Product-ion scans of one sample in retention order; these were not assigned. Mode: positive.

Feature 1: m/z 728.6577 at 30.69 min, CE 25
136.0547:66 202.9862:72 290.8348:71 299.9080:65 583.0665:72 608.6633:75 612.3524:83 614.9206:80 682.8105:100

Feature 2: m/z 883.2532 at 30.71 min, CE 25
117.0980:9 121.0277:100 188.9698:9 191.2012:10 196.2219:12 197.8045:10 204.9732:9 213.0535:76 218.8991:10 323.7729:10 332.0509:10 524.1003:9 602.0917:9 697.1760:25 698.1891:16 735.8806:10 883.2468:77

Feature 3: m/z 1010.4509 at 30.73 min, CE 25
147.9182:74 168.1061:67 192.9325:67 228.9059:73 273.2166:74 331.1876:90 334.1490:69 336.0336:71 416.9168:75 449.6712:79 559.6861:72 588.4753:100 631.6279:88 817.3837:73 878.7043:87

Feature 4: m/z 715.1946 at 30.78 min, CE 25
110.1514:12 121.0280:100 157.9028:12 191.0545:13 209.8681:13 296.8732:14 319.9325:12 342.4014:12 491.3129:15 549.4919:11 554.0796:13 654.6996:12 668.6125:13 697.1824:100 698.1899:25 713.2490:14

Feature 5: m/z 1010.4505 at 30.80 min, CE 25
110.0262:69 231.1703:73 348.9316:71 422.8560:100 440.4752:71 477.4732:70 517.7740:75 546.2469:75 563.5720:75 657.5999:86

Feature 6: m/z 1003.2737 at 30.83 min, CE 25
107.8597:8 121.0279:29 222.8591:9 242.2333:9 401.3101:9 409.1071:27 433.8195:9 469.1651:18 637.6494:9 736.2117:9 985.2628:100

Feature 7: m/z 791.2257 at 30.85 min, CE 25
121.0275:100 126.9668:10 169.1682:13 213.0537:40 436.1757:12 446.8405:11 697.1711:27 791.2202:93

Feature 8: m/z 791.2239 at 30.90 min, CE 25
121.0278:99 181.0923:11 212.0296:13 213.0552:24 359.8362:12 415.4509:11 447.0874:11 498.5642:11 502.7094:13 571.2283:14 626.4073:12 692.3037:10 697.9459:11 789.2096:16 791.2255:100

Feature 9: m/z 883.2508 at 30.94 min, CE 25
116.0933:19 121.0276:100 213.0540:91 288.2808:21 295.7541:24 340.3822:21 367.2237:23 448.2192:20 697.1761:54 717.7881:22 883.2482:92

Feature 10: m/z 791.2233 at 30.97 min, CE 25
121.0276:100 153.1076:14 213.0542:23 215.1924:12 219.8270:12 247.7249:13 270.1842:12 309.7101:11 336.1446:15 396.1903:12 533.3770:12 791.2249:66

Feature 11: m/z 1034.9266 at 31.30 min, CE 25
103.9403:71 104.9420:77 109.8673:72 123.9790:75 169.8859:72 234.2015:83 241.7309:87 249.8424:75 304.8805:89 525.9003:92 580.7370:80 670.4785:79 726.3495:86 770.9073:79 815.9438:93 1000.1174:92 1000.4655:100 1026.3730:85

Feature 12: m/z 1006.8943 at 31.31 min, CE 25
126.9838:98 174.7884:91 214.0263:81 230.2303:87 277.9038:89 297.9021:88 359.8380:83 634.2611:92 679.8480:92 739.0280:82 845.6454:100 966.5369:91

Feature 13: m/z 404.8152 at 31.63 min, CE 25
119.8332:90 138.1132:85 198.1085:92 258.0488:98 350.2946:100

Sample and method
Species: Hevea confusa
Instrument: Thermo LTQ XL
Study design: Latex lipidomes of six Hevea species and varieties were compared to find lipid differences that may underlie latex properties. H. brasiliensis was compared with related Hevea species, using three biological replicates per sample.
Method: positive mode, reversed phase C18
Material: latex
Sample: chromatography: Reversed phase; CERI L-column3 C18 Metal-Free column (100 x 2mm, 2µm); species: H. confusa; sample source: Latex
Study: Comprehensive lipidomic analysis of six Hevea species and varieties related to latex biosynthesis
